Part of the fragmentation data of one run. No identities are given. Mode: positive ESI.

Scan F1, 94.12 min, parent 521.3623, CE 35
[
<221.1116, 25>
<235.1033, 25>
<247.2016, 24>
<263.1082, 24>
<293.3320, 27>
<375.2955, 100>
<463.3695, 29>
<485.4673, 63>
<502.7415, 36>
<503.5634, 86>
]

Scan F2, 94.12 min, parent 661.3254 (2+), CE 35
[
<494.1614, 18>
<540.4431, 22>
<601.6790, 16>
<603.1038, 26>
<619.6428, 100>
<620.5881, 20>
<625.5831, 17>
<642.7366, 40>
<643.5724, 73>
<1079.5674, 27>
]

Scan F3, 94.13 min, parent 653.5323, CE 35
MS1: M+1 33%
[
<271.2083, 7>
<403.3823, 5>
<521.2790, 8>
<593.3818, 7>
<595.4387, 7>
<606.9287, 6>
<617.3950, 7>
<623.1717, 7>
<634.7836, 27>
<635.6121, 100>
]

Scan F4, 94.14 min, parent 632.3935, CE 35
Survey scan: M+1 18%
[
<490.5166, 5>
<491.4476, 38>
<517.6048, 3>
<531.6440, 2>
<571.7355, 5>
<572.6335, 5>
<573.5746, 3>
<597.3864, 3>
<613.6547, 19>
<614.5311, 100>
]

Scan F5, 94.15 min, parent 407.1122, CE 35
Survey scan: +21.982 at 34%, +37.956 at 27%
[
<163.0003, 100>
<173.0668, 22>
<191.0754, 18>
<217.1568, 55>
<229.1832, 83>
<245.1726, 21>
<378.7071, 31>
<379.3676, 96>
<388.3453, 22>
<389.3118, 70>
]

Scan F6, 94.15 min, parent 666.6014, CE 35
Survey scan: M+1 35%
[
<333.2080, 14>
<479.2326, 15>
<522.5336, 17>
<550.6302, 18>
<552.2452, 16>
<620.4041, 14>
<622.7234, 24>
<648.0178, 39>
<648.6487, 100>
<649.3242, 29>
]

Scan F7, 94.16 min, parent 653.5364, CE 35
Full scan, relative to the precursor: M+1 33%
[
<265.3055, 5>
<271.1071, 11>
<273.1375, 5>
<403.3104, 10>
<407.1098, 5>
<425.3328, 6>
<523.3452, 5>
<593.6487, 5>
<635.0546, 52>
<635.8161, 100>
]

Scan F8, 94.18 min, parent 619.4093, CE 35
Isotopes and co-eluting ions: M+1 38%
[
<409.3702, 12>
<425.2781, 75>
<506.3522, 9>
<524.6655, 7>
<555.5577, 7>
<559.5784, 13>
<565.6514, 11>
<566.5677, 10>
<583.6027, 48>
<601.3907, 100>
]

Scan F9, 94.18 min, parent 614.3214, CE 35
[
<278.1665, 31>
<352.3834, 33>
<509.5362, 32>
<553.4461, 78>
<554.5402, 51>
<567.4035, 38>
<568.5802, 38>
<595.4070, 96>
<596.3754, 100>
<597.1810, 45>
]

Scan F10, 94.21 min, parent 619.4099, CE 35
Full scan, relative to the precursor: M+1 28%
[
<409.4274, 16>
<419.3168, 13>
<425.2840, 83>
<559.2196, 18>
<561.5407, 10>
<565.4380, 13>
<583.4861, 77>
<587.4588, 10>
<600.5617, 24>
<601.4529, 100>
]

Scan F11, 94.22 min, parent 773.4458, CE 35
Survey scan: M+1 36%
[
<522.5425, 34>
<563.5638, 32>
<595.4655, 47>
<629.5222, 26>
<686.3812, 32>
<701.3511, 26>
<711.6215, 49>
<729.6193, 70>
<755.6497, 100>
<756.6259, 58>
]

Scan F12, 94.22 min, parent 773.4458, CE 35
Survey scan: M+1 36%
[
<403.2131, 19>
<563.4860, 71>
<579.5349, 22>
<597.5787, 31>
<603.5853, 14>
<629.4908, 21>
<730.6538, 15>
<731.5839, 17>
<757.5050, 100>
<758.5387, 26>
]

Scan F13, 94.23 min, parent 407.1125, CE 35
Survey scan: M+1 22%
[
<130.9099, 16>
<163.0631, 79>
<173.0635, 19>
<191.0353, 22>
<217.1531, 42>
<229.1443, 63>
<245.1079, 19>
<349.3082, 19>
<379.1837, 100>
<389.3617, 58>
]

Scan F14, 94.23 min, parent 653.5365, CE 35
[
<271.0240, 9>
<272.1921, 6>
<403.3499, 8>
<521.1707, 10>
<578.9083, 7>
<593.6274, 10>
<609.6077, 5>
<621.5280, 5>
<635.0772, 38>
<635.7131, 100>
]

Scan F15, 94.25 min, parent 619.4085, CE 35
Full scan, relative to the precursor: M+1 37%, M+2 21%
[
<409.3278, 17>
<425.2576, 76>
<459.4050, 11>
<506.6663, 12>
<524.5425, 14>
<559.5442, 21>
<561.3785, 15>
<583.4772, 70>
<600.7491, 50>
<601.4865, 100>
]

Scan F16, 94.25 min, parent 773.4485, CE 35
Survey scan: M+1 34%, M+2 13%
[
<492.4247, 31>
<522.4630, 59>
<551.4709, 28>
<563.6368, 38>
<595.4918, 65>
<701.4890, 30>
<711.7061, 60>
<729.5963, 87>
<755.5258, 100>
<756.6862, 41>
]

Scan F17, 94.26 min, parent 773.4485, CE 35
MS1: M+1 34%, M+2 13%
[
<403.3472, 20>
<563.3527, 86>
<597.5060, 35>
<629.4925, 15>
<713.7058, 14>
<730.5960, 25>
<731.6470, 14>
<756.6567, 23>
<757.5766, 100>
<758.5896, 22>
]

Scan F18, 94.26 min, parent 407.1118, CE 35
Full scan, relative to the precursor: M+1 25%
[
<163.0952, 73>
<173.0628, 15>
<191.0659, 20>
<217.0795, 49>
<229.1484, 53>
<245.0942, 18>
<349.2525, 15>
<379.3178, 100>
<388.2715, 17>
<389.2855, 71>
]

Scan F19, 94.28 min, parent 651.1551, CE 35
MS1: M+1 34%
[
<271.0665, 100>
<433.4323, 3>
<475.2882, 6>
<519.1612, 57>
<565.3516, 4>
<591.7031, 5>
<605.4031, 3>
<615.4799, 3>
<632.5214, 13>
<633.5287, 17>
]

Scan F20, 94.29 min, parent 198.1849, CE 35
[
<68.9875, 36>
<81.0441, 51>
<82.9709, 100>
<93.0636, 44>
<94.9877, 48>
<97.0546, 91>
<106.9428, 63>
<111.0690, 38>
<121.0834, 38>
<180.1452, 37>
]

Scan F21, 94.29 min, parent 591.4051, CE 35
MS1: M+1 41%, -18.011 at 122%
[
<389.3660, 15>
<449.4634, 12>
<465.3630, 9>
<471.3632, 16>
<503.1344, 9>
<531.4887, 100>
<549.3572, 38>
<572.8846, 25>
<573.5877, 74>
<574.4589, 13>
]

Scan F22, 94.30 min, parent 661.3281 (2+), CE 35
[
<531.3907, 17>
<540.3370, 35>
<587.4094, 16>
<600.9906, 21>
<603.6209, 16>
<619.5740, 100>
<631.4111, 14>
<642.6555, 57>
<643.6200, 79>
<1079.6901, 66>
]

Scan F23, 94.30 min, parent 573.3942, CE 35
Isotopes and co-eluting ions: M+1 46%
[
<383.2747, 14>
<413.2412, 10>
<443.3339, 11>
<499.4989, 9>
<513.5668, 100>
<530.6682, 12>
<531.7275, 21>
<543.4818, 56>
<554.6044, 17>
<555.5229, 56>
]

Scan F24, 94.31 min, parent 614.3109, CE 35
[
<237.2954, 25>
<334.2250, 46>
<352.3802, 41>
<449.4055, 22>
<554.6348, 27>
<567.6779, 28>
<568.6380, 22>
<595.5964, 100>
<596.5507, 34>
<597.5159, 27>
]

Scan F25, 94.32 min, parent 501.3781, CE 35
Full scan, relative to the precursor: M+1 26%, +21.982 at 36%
[
<295.1372, 2>
<335.2924, 3>
<353.2820, 21>
<371.0095, 7>
<397.3330, 2>
<409.4989, 61>
<413.2674, 2>
<427.4925, 38>
<483.3772, 100>
<484.2652, 1>
]

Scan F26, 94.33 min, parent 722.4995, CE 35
[
<309.1405, 10>
<335.2882, 10>
<576.2012, 10>
<579.5524, 7>
<661.6348, 12>
<685.7311, 8>
<690.5870, 7>
<704.0515, 39>
<704.8701, 27>
<705.5056, 100>
]

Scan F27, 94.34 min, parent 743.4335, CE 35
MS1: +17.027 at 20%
[
<467.3961, 24>
<555.8514, 15>
<639.7684, 17>
<654.4880, 15>
<683.7633, 22>
<707.1379, 14>
<712.0271, 19>
<724.8925, 100>
<725.6911, 86>
<726.6530, 22>
]

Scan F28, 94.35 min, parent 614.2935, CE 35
[
<334.2691, 28>
<352.3656, 46>
<528.2128, 20>
<553.6691, 46>
<555.3359, 23>
<567.5181, 48>
<568.4435, 19>
<595.4737, 84>
<596.4441, 100>
<597.4428, 25>
]

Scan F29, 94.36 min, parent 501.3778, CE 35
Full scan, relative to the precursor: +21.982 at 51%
[
<341.1360, 1>
<353.3135, 18>
<369.1534, 2>
<370.3862, 2>
<371.0530, 7>
<409.4928, 49>
<426.8120, 1>
<427.4282, 36>
<483.4071, 100>
<492.3167, 2>
]

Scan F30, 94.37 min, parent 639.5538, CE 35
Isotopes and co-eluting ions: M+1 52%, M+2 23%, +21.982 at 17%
[
<369.0388, 22>
<371.1772, 20>
<387.2870, 29>
<388.6639, 28>
<389.4456, 86>
<390.3414, 22>
<407.2394, 36>
<611.5093, 28>
<621.5283, 100>
<622.5025, 56>
]

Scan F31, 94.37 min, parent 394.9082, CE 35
[
<223.0154, 9>
<335.2603, 23>
<337.2666, 27>
<348.3260, 46>
<349.3981, 15>
<353.3338, 10>
<359.3348, 12>
<365.2766, 12>
<376.3616, 64>
<377.3163, 100>
]

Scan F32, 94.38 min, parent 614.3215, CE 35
[
<334.2805, 40>
<352.2886, 46>
<509.2660, 22>
<525.4312, 23>
<553.5138, 24>
<572.4788, 24>
<578.4745, 24>
<595.4960, 100>
<596.3826, 85>
<597.2274, 38>
]

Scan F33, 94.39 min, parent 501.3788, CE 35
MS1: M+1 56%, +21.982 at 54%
[
<287.3056, 2>
<317.3105, 2>
<335.3286, 5>
<353.2766, 22>
<370.9262, 8>
<409.3816, 55>
<427.4297, 38>
<465.4353, 2>
<482.7051, 11>
<483.4247, 100>
]

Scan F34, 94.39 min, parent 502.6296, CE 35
[
<354.3512, 15>
<372.2159, 3>
<427.4972, 6>
<428.4586, 21>
<443.1906, 4>
<456.5108, 4>
<467.1549, 4>
<471.1560, 4>
<484.4537, 100>
<485.5368, 8>
]

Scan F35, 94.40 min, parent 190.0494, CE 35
[
<130.0741, 6>
<133.1057, 18>
<147.0140, 19>
<148.1034, 20>
<148.9466, 100>
<161.0550, 6>
<162.0417, 33>
<171.1890, 6>
<172.1336, 16>
<175.0775, 7>
]

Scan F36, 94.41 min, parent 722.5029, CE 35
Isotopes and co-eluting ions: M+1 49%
[
<291.2061, 12>
<485.5338, 6>
<563.5211, 6>
<648.4978, 8>
<661.6037, 14>
<662.7258, 6>
<678.6664, 7>
<703.6334, 15>
<704.4406, 32>
<705.3343, 100>
]

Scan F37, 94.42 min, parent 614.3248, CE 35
[
<334.3137, 21>
<352.3322, 60>
<484.2968, 21>
<497.7363, 18>
<551.3611, 27>
<553.3272, 27>
<567.6463, 50>
<595.5016, 75>
<596.3572, 100>
<597.3964, 40>
]

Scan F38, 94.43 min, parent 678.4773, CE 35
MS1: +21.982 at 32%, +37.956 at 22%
[
<291.3437, 8>
<466.9689, 8>
<617.1461, 13>
<631.4832, 5>
<641.4700, 8>
<642.5196, 9>
<643.7626, 5>
<659.6677, 16>
<660.5374, 25>
<661.3792, 100>
]

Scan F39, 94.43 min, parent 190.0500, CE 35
[
<119.0418, 8>
<133.1744, 19>
<134.1012, 13>
<147.1154, 23>
<149.0769, 100>
<160.9994, 16>
<162.1085, 35>
<172.1171, 23>
<173.0843, 6>
<175.1067, 14>
]

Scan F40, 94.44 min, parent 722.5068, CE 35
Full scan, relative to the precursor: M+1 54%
[
<291.3373, 18>
<335.0921, 6>
<347.2350, 7>
<592.2408, 5>
<617.5754, 10>
<661.5310, 6>
<663.2466, 7>
<664.1172, 8>
<703.9135, 24>
<705.2501, 100>
]

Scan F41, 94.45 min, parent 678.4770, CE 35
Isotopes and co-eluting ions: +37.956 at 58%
[
<291.2557, 5>
<330.2002, 4>
<535.2463, 5>
<536.5327, 9>
<537.6010, 5>
<617.4597, 9>
<619.6635, 7>
<621.8434, 5>
<660.3792, 28>
<661.3704, 100>
]

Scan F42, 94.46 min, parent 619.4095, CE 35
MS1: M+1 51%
[
<409.3174, 13>
<410.3058, 5>
<425.3016, 94>
<426.3631, 24>
<531.5856, 4>
<559.4395, 7>
<560.7913, 4>
<583.4813, 8>
<601.4333, 100>
<602.5633, 58>
]

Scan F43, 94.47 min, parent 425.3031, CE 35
[
<237.2026, 10>
<253.2592, 10>
<291.2708, 16>
<295.1717, 10>
<365.2481, 11>
<367.3945, 13>
<378.7780, 10>
<389.2575, 11>
<406.6612, 40>
<407.3795, 100>
]

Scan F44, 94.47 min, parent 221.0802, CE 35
[
<104.9620, 39>
<115.0360, 12>
<132.9680, 100>
<136.9435, 21>
<161.0903, 21>
<163.0695, 6>
<165.1295, 8>
<178.0055, 8>
<191.1580, 11>
<203.0509, 12>
]

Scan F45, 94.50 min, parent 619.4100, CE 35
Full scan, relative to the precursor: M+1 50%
[
<405.4430, 3>
<409.2697, 11>
<425.2635, 91>
<426.3011, 24>
<559.4737, 4>
<560.3796, 3>
<574.4871, 5>
<584.4269, 4>
<601.4433, 100>
<602.4601, 47>
]

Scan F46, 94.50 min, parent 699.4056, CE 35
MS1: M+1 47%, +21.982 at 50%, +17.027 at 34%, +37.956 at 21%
[
<279.3341, 17>
<353.3498, 16>
<362.2806, 24>
<473.3265, 20>
<555.0958, 21>
<569.6497, 33>
<624.6984, 16>
<654.6086, 39>
<680.6977, 100>
<681.7012, 62>
]

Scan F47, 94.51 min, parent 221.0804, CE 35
[
<105.0545, 36>
<115.0246, 9>
<132.9476, 100>
<136.9782, 21>
<161.0807, 19>
<163.1109, 5>
<165.1606, 6>
<191.0737, 9>
<193.1593, 5>
<203.0674, 10>
]

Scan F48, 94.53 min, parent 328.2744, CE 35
[
<128.9745, 6>
<143.0912, 6>
<169.0951, 5>
<213.1442, 6>
<227.1272, 5>
<249.1930, 9>
<250.2345, 7>
<281.2072, 5>
<309.2325, 97>
<310.2521, 100>
]

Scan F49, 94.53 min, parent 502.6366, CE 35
[
<354.3086, 13>
<409.3430, 8>
<410.3895, 41>
<427.3650, 7>
<428.4997, 27>
<445.5132, 5>
<461.3282, 5>
<467.0666, 7>
<484.4516, 100>
<485.3682, 13>
]

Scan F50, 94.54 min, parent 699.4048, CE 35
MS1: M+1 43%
[
<426.4009, 17>
<434.9984, 14>
<551.8203, 15>
<569.4411, 33>
<583.6201, 15>
<639.6408, 21>
<641.8292, 18>
<652.8469, 15>
<680.8409, 100>
<681.7444, 55>
]

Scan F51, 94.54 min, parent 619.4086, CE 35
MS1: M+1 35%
[
<409.4326, 10>
<411.4797, 5>
<425.3015, 88>
<426.3066, 28>
<559.6148, 7>
<576.4030, 4>
<583.5269, 5>
<601.4645, 100>
<602.5014, 46>
<603.3932, 3>
]

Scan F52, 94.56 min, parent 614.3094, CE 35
[
<423.4301, 28>
<441.3952, 18>
<453.3633, 24>
<525.3823, 23>
<553.3972, 23>
<567.6805, 37>
<581.5474, 26>
<595.3854, 68>
<596.3439, 100>
<597.3226, 35>
]

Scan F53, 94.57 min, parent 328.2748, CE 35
[
<129.0627, 9>
<143.1016, 7>
<213.0136, 10>
<227.2035, 9>
<249.1994, 10>
<250.3083, 6>
<281.2542, 6>
<291.2859, 6>
<309.2949, 100>
<310.2834, 90>
]

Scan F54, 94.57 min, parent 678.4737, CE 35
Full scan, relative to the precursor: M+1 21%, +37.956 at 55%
[
<291.3287, 9>
<309.2220, 7>
<410.3934, 6>
<535.2408, 5>
<618.5887, 7>
<619.7814, 6>
<642.7019, 8>
<659.7737, 18>
<660.7918, 59>
<661.5367, 100>
]

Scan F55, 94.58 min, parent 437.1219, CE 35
[
<132.9257, 5>
<135.1164, 4>
<136.9695, 6>
<150.0990, 5>
<160.9593, 6>
<165.0590, 49>
<193.0197, 100>
<409.1913, 5>
<418.3049, 11>
<419.3180, 18>
]

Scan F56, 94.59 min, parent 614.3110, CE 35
[
<425.2643, 35>
<539.3737, 24>
<545.8176, 26>
<553.5483, 22>
<564.6909, 23>
<567.5594, 78>
<577.5407, 20>
<595.4031, 100>
<596.3025, 72>
<597.3862, 29>
]

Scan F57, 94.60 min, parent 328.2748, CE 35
[
<129.0176, 6>
<142.9964, 6>
<213.0762, 11>
<227.1724, 8>
<228.2147, 6>
<249.2181, 13>
<250.2005, 6>
<292.3470, 6>
<309.2366, 98>
<310.2440, 100>
]

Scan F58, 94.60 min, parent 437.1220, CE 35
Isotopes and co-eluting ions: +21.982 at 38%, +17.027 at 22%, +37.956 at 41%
[
<132.9752, 6>
<135.1438, 4>
<137.0091, 6>
<150.0584, 6>
<161.0615, 7>
<165.0290, 65>
<193.0855, 100>
<377.3283, 5>
<418.4245, 15>
<419.4005, 21>
]

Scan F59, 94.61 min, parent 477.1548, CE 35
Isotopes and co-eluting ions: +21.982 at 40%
[
<163.0476, 40>
<283.0761, 44>
<287.2373, 36>
<299.1363, 22>
<315.2136, 24>
<393.2985, 18>
<419.3598, 16>
<449.2612, 100>
<458.5443, 27>
<459.3491, 64>
]

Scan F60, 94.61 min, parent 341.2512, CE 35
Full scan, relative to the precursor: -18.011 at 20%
[
<121.0522, 5>
<135.0273, 6>
<142.8788, 4>
<168.9627, 5>
<173.1366, 9>
<295.3082, 4>
<296.3500, 4>
<299.3749, 4>
<305.2858, 6>
<323.2712, 100>
]

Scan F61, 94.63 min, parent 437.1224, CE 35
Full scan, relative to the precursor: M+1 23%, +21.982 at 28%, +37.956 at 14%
[
<133.0697, 5>
<134.9778, 4>
<136.9949, 6>
<161.0688, 5>
<165.0514, 50>
<193.0131, 100>
<229.0486, 5>
<377.3987, 4>
<409.2691, 4>
<419.3637, 15>
]

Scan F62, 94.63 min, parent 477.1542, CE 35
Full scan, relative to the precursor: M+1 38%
[
<163.0675, 39>
<191.0382, 17>
<283.0763, 38>
<287.2162, 53>
<299.1071, 26>
<315.1243, 24>
<419.3779, 17>
<449.2397, 100>
<458.7856, 29>
<459.4322, 47>
]

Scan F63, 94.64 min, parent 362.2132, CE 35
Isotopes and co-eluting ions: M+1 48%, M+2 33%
[
<161.9966, 6>
<174.1379, 5>
<188.2211, 4>
<210.1098, 5>
<216.2470, 4>
<286.3460, 4>
<314.2930, 100>
<315.3654, 9>
<343.3810, 8>
<344.3818, 12>
]

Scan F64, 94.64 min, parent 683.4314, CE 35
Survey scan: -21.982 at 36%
[
<331.3103, 16>
<419.4007, 18>
<435.4019, 15>
<463.4376, 13>
<557.5007, 23>
<597.4529, 100>
<598.5060, 31>
<611.5935, 12>
<664.6804, 28>
<665.4574, 24>
]

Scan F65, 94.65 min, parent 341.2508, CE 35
[
<106.9655, 4>
<143.0907, 6>
<159.1419, 4>
<169.0394, 4>
<172.9814, 14>
<209.1309, 4>
<247.3017, 4>
<295.1497, 5>
<305.3285, 4>
<323.3002, 100>
]

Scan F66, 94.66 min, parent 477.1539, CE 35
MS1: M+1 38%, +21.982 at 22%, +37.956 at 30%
[
<163.0915, 50>
<191.0789, 17>
<283.1711, 27>
<287.2368, 43>
<299.2064, 26>
<315.1652, 20>
<392.2397, 14>
<393.1465, 21>
<449.2983, 100>
<459.3120, 46>
]

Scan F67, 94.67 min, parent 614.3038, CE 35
[
<355.3652, 15>
<483.3104, 18>
<529.6202, 16>
<537.0264, 15>
<539.2237, 30>
<553.3936, 18>
<567.6057, 41>
<595.4566, 100>
<596.2017, 51>
<596.8074, 49>
]

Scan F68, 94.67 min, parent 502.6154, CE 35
[
<354.2828, 7>
<389.9520, 7>
<428.4552, 15>
<444.4743, 8>
<445.4622, 6>
<456.5275, 8>
<467.3159, 6>
<470.7061, 13>
<484.4445, 100>
<485.3305, 30>
]

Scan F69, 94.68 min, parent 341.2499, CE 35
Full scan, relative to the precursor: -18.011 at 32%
[
<135.0271, 6>
<143.0052, 7>
<173.1156, 12>
<247.2610, 7>
<281.2514, 5>
<295.1722, 5>
<296.2275, 7>
<305.2393, 7>
<313.2916, 6>
<323.2588, 100>
]

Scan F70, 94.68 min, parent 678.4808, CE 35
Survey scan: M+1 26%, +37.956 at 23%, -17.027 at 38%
[
<291.3000, 13>
<468.9842, 5>
<549.5247, 6>
<617.5600, 5>
<619.6987, 9>
<632.5438, 8>
<641.7624, 8>
<659.6514, 14>
<660.5419, 36>
<661.3824, 100>
]

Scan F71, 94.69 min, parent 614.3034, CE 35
[
<335.3024, 20>
<407.3131, 20>
<553.5056, 19>
<554.4518, 18>
<567.5787, 42>
<569.4635, 16>
<578.7043, 22>
<595.4826, 100>
<596.5396, 72>
<597.5538, 25>
]

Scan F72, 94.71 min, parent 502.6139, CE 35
[
<292.9168, 5>
<428.5133, 16>
<439.2553, 6>
<443.4237, 7>
<457.2301, 7>
<459.2724, 13>
<466.3391, 6>
<471.2841, 6>
<484.4695, 100>
<485.4031, 39>
]

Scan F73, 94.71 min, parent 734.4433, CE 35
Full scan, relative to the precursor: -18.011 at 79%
[
<632.5790, 22>
<635.6601, 24>
<674.8616, 24>
<675.7789, 21>
<677.4990, 27>
<687.7995, 45>
<689.7103, 27>
<715.8192, 95>
<716.6739, 100>
<717.4957, 25>
]

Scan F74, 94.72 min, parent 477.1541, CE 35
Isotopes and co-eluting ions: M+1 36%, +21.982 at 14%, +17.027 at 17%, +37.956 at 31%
[
<163.0025, 68>
<191.0556, 29>
<283.0698, 44>
<287.1442, 70>
<299.1637, 41>
<393.2289, 34>
<449.2484, 100>
<450.2500, 61>
<459.3378, 69>
<460.3903, 31>
]

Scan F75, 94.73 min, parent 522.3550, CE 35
[
<183.9978, 35>
<293.3321, 7>
<337.1570, 6>
<342.2950, 4>
<461.2411, 4>
<463.4794, 7>
<477.3320, 10>
<503.5729, 14>
<504.4608, 100>
<505.4003, 8>
]

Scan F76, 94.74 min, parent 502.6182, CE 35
[
<352.1135, 11>
<354.3243, 11>
<410.3769, 11>
<428.4597, 18>
<453.2736, 12>
<466.7215, 12>
<474.4720, 11>
<484.3927, 100>
<485.2993, 47>
<493.2438, 11>
]

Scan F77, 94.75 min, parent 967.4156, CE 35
[
<501.3286, 20>
<549.5046, 15>
<698.5109, 22>
<735.4797, 15>
<752.7348, 14>
<907.6744, 20>
<931.1655, 28>
<948.8265, 100>
<949.5315, 16>
<950.6980, 23>
]

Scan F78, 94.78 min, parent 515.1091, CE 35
[
<251.2109, 16>
<385.1915, 29>
<431.4297, 38>
<465.3518, 45>
<469.2433, 36>
<478.9604, 28>
<482.8763, 32>
<483.4900, 16>
<496.4858, 74>
<497.4193, 100>
]

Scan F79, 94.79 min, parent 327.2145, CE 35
[
<198.0369, 75>
<199.1286, 28>
<226.0892, 13>
<227.0609, 22>
<266.1907, 12>
<283.2576, 33>
<284.2353, 49>
<285.3580, 17>
<298.2470, 13>
<309.3513, 100>
]

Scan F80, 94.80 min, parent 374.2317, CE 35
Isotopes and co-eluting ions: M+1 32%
[
<304.3386, 1>
<314.3235, 3>
<324.3223, 2>
<328.3220, 2>
<329.2945, 3>
<342.2994, 100>
<345.3525, 1>
<346.3253, 1>
<355.4308, 3>
<356.3348, 8>
]

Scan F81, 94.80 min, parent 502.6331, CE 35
[
<331.2562, 9>
<405.1608, 8>
<410.3215, 11>
<441.4761, 18>
<444.7029, 8>
<453.1982, 12>
<456.1869, 9>
<467.3841, 10>
<484.4677, 100>
<485.3617, 43>
]

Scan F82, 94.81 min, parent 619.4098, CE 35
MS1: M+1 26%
[
<359.0915, 6>
<409.4111, 86>
<425.2756, 45>
<545.2258, 14>
<559.6100, 7>
<573.5189, 11>
<583.3246, 11>
<587.3837, 7>
<600.7186, 32>
<601.4728, 100>
]

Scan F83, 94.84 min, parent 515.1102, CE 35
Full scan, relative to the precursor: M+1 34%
[
<261.1010, 13>
<361.3433, 19>
<369.1092, 17>
<431.4070, 56>
<454.2416, 26>
<457.4589, 14>
<465.2889, 20>
<469.3128, 18>
<496.4454, 59>
<497.4280, 100>
]

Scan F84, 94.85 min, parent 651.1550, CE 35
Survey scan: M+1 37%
[
<271.1429, 100>
<433.2880, 8>
<463.4356, 3>
<475.3286, 5>
<519.2473, 72>
<565.2606, 6>
<590.1753, 5>
<618.9327, 4>
<632.4860, 15>
<633.6277, 16>
]

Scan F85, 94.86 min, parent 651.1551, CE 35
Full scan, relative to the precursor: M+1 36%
[
<271.0705, 100>
<403.2300, 4>
<433.3315, 5>
<475.1438, 5>
<501.2034, 5>
<519.2478, 68>
<565.2452, 8>
<591.3834, 4>
<632.5054, 14>
<633.6183, 15>
]

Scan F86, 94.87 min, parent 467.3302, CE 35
[
<257.1495, 25>
<271.2621, 25>
<339.3152, 28>
<341.3341, 28>
<368.3594, 38>
<369.2826, 73>
<382.3474, 26>
<383.3234, 58>
<439.4790, 45>
<449.4076, 100>
]

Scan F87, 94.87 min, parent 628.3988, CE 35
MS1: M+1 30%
[
<423.3302, 9>
<508.4164, 18>
<526.5652, 29>
<567.2207, 13>
<568.4370, 100>
<569.4765, 12>
<586.5059, 23>
<609.5262, 23>
<610.4771, 61>
<611.4611, 21>
]

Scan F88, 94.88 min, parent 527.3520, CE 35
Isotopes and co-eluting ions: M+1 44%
[
<355.2820, 5>
<369.4122, 11>
<383.4388, 10>
<387.2352, 6>
<439.4766, 8>
<467.4039, 100>
<469.4720, 6>
<484.8044, 8>
<485.4676, 62>
<509.3693, 37>
]

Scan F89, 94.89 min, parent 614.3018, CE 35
[
<446.7658, 22>
<551.5490, 14>
<553.4980, 34>
<555.4061, 18>
<567.6273, 20>
<568.6470, 25>
<572.7671, 18>
<577.6578, 22>
<595.4383, 81>
<596.5121, 100>
]

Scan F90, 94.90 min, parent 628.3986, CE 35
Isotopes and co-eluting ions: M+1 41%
[
<375.4218, 16>
<508.5906, 42>
<526.5248, 56>
<527.4575, 11>
<567.7535, 35>
<568.3947, 100>
<586.4946, 43>
<609.4167, 43>
<610.4608, 52>
<611.4543, 20>
]

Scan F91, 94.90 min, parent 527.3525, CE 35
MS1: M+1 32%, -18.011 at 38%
[
<359.4031, 5>
<369.3563, 7>
<383.4716, 10>
<399.3807, 5>
<439.4391, 5>
<467.4158, 100>
<484.7516, 5>
<485.4587, 47>
<508.8420, 11>
<509.4541, 19>
]

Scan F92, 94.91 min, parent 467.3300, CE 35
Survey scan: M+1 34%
[
<243.1136, 28>
<339.2648, 28>
<341.2992, 47>
<355.2986, 55>
<368.3321, 46>
<369.2900, 92>
<382.2992, 36>
<383.3518, 64>
<439.5152, 78>
<449.4819, 100>
]

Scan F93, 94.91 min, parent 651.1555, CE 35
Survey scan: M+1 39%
[
<271.0850, 100>
<433.1176, 7>
<475.2385, 5>
<519.1430, 60>
<565.1624, 4>
<590.3884, 5>
<591.4996, 4>
<604.5552, 3>
<632.6444, 12>
<633.5362, 13>
]

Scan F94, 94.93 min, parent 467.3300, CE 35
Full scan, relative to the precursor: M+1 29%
[
<257.1405, 34>
<271.2502, 36>
<341.3404, 43>
<355.3128, 42>
<368.3349, 44>
<369.3068, 100>
<382.3889, 49>
<383.3808, 60>
<439.4297, 70>
<449.3936, 89>
]

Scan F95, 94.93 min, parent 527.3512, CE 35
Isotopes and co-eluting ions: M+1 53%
[
<369.3708, 7>
<383.3706, 9>
<397.4181, 5>
<439.5388, 6>
<467.4902, 100>
<484.7314, 5>
<485.4888, 46>
<498.6030, 6>
<508.5251, 5>
<509.4694, 19>
]

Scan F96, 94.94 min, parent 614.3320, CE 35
[
<325.3073, 20>
<477.4407, 25>
<553.5526, 34>
<556.5261, 19>
<568.6546, 23>
<569.5903, 19>
<578.1179, 25>
<595.4271, 100>
<596.4658, 91>
<597.6569, 36>
]

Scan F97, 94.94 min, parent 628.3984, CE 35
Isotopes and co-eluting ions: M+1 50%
[
<497.4211, 11>
<508.4243, 29>
<526.5662, 40>
<567.9047, 58>
<568.5572, 100>
<586.4691, 61>
<600.5118, 12>
<609.4057, 31>
<610.4650, 37>
<611.3641, 16>
]

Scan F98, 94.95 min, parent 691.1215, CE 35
[
<409.3471, 19>
<502.8525, 23>
<544.3464, 16>
<585.4630, 17>
<631.1382, 30>
<633.6686, 43>
<644.7527, 33>
<646.5348, 23>
<672.7299, 61>
<673.7307, 100>
]

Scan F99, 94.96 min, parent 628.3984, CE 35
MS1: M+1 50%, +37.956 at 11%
[
<508.4818, 18>
<509.4457, 15>
<526.4062, 29>
<527.4404, 15>
<568.3733, 100>
<569.4204, 39>
<586.4428, 34>
<587.4821, 25>
<610.6605, 34>
<611.6050, 32>
]

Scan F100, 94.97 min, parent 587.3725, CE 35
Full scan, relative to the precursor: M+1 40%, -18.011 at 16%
[
<467.3331, 36>
<485.5162, 63>
<526.5316, 70>
<527.5383, 100>
<543.3882, 20>
<545.4589, 50>
<559.5466, 34>
<568.6521, 41>
<569.5952, 64>
<570.5311, 20>
]

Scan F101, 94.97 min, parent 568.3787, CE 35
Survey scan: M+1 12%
[
<480.5725, 13>
<508.5145, 100>
<509.4370, 7>
<522.3570, 6>
<526.4850, 72>
<537.2625, 7>
<540.4341, 8>
<549.6144, 16>
<550.5244, 15>
<551.3768, 7>
]

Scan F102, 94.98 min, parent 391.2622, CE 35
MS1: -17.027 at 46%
[
<149.0176, 1>
<247.1250, 1>
<259.1718, 1>
<275.1260, 6>
<276.3268, 1>
<277.2667, 15>
<345.3257, 2>
<355.3428, 2>
<363.4444, 1>
<373.2946, 100>
]

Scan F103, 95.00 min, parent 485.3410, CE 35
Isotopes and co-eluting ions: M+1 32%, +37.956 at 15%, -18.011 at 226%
[
<289.2249, 13>
<331.2740, 14>
<359.2927, 20>
<369.3847, 12>
<373.3032, 26>
<387.3276, 40>
<439.3568, 20>
<454.3387, 23>
<457.4828, 49>
<467.3077, 100>
]

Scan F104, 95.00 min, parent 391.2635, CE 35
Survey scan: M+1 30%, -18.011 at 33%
[
<149.0189, 1>
<247.2936, 2>
<259.0644, 1>
<275.2174, 7>
<277.2707, 16>
<289.1846, 1>
<355.4093, 1>
<363.3102, 1>
<373.2913, 100>
]

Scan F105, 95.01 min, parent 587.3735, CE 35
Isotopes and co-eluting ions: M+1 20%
[
<485.5580, 78>
<499.6780, 22>
<526.4437, 78>
<527.4511, 100>
<544.5475, 24>
<545.5086, 43>
<559.5704, 55>
<568.5081, 41>
<569.5362, 83>
<570.5876, 21>
]

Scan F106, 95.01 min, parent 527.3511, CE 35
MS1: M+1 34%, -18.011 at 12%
[
<369.4154, 7>
<383.3882, 10>
<429.3940, 7>
<467.4221, 100>
<468.4478, 53>
<485.3748, 45>
<486.4827, 31>
<499.3891, 9>
<509.4864, 16>
<510.3788, 16>
]

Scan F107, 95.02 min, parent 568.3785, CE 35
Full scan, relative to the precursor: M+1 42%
[
<467.4670, 12>
<480.5508, 11>
<507.8824, 12>
<508.5189, 100>
<509.4179, 14>
<526.5034, 80>
<536.9988, 10>
<549.5158, 18>
<550.4568, 27>
<551.4642, 8>
]

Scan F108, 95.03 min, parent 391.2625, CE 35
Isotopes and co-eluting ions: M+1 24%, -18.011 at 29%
[
<247.2501, 1>
<275.2411, 6>
<277.1396, 15>
<289.2104, 1>
<345.3076, 3>
<355.2957, 2>
<373.3239, 100>
]

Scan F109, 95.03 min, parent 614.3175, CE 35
[
<441.1842, 22>
<539.5316, 20>
<553.6904, 46>
<555.2519, 30>
<567.6943, 37>
<568.6298, 24>
<581.3723, 21>
<595.5768, 71>
<596.5671, 100>
<597.4250, 20>
]

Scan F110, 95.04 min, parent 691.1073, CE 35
[
<255.2109, 11>
<353.4380, 13>
<519.7277, 21>
<602.5411, 11>
<631.5118, 28>
<633.4377, 24>
<644.4952, 13>
<662.7387, 15>
<672.6392, 100>
<673.6791, 71>
]

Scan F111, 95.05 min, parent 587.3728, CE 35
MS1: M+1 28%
[
<467.4493, 24>
<485.5458, 62>
<526.6016, 78>
<527.4498, 100>
<544.5684, 20>
<545.4733, 46>
<559.4981, 52>
<568.5504, 50>
<569.5471, 48>
<570.6763, 20>
]

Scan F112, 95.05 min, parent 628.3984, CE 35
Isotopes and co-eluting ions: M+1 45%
[
<508.4261, 27>
<509.4319, 14>
<526.4385, 31>
<527.5485, 13>
<568.4117, 100>
<569.4465, 46>
<586.4612, 40>
<587.4548, 22>
<610.6497, 17>
<611.4656, 39>
]

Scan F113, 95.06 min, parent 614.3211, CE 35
[
<539.5222, 16>
<545.4950, 16>
<553.3759, 43>
<555.3845, 14>
<567.7453, 40>
<578.3892, 12>
<585.6757, 24>
<595.3525, 88>
<596.4910, 100>
<597.4658, 32>
]

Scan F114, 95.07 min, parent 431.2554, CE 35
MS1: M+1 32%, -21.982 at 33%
[
<277.0167, 18>
<317.1964, 17>
<318.2346, 14>
<343.2036, 13>
<357.2340, 12>
<371.2917, 17>
<375.3728, 41>
<385.3178, 12>
<389.3743, 24>
<413.3658, 100>
]

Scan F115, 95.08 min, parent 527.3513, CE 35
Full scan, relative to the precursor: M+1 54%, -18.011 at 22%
[
<383.3474, 10>
<384.3823, 9>
<387.4043, 8>
<467.3964, 100>
<468.4369, 67>
<485.4743, 41>
<486.4637, 31>
<499.4514, 10>
<509.5125, 22>
<510.4434, 24>
]

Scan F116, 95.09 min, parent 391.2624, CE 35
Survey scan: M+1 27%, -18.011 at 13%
[
<247.2848, 1>
<275.1964, 7>
<276.3427, 4>
<277.2197, 18>
<278.2421, 6>
<289.2217, 1>
<345.3088, 2>
<346.3442, 1>
<373.3874, 100>
<374.3419, 49>
]

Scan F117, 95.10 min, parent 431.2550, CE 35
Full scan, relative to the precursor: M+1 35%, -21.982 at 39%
[
<311.3473, 21>
<315.3179, 10>
<317.2528, 27>
<318.2975, 10>
<346.1620, 11>
<357.2271, 12>
<375.2946, 36>
<385.1568, 11>
<389.4557, 18>
<413.3801, 100>
]

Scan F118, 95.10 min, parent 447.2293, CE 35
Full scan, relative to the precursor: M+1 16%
[
<359.3927, 18>
<384.4110, 15>
<389.4017, 17>
<403.3842, 23>
<410.3355, 17>
<411.3032, 20>
<419.4054, 19>
<428.4403, 41>
<429.4057, 100>
<431.3157, 26>
]

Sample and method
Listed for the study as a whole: Petroselinum crispum, blank sample
Acquired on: LTQ-FT (Thermo Fisher Scientific)
Run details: tissue: root; organism: Petroselinum crispum; cultivar: Paramount
Project: LC-MS analysis of parsley
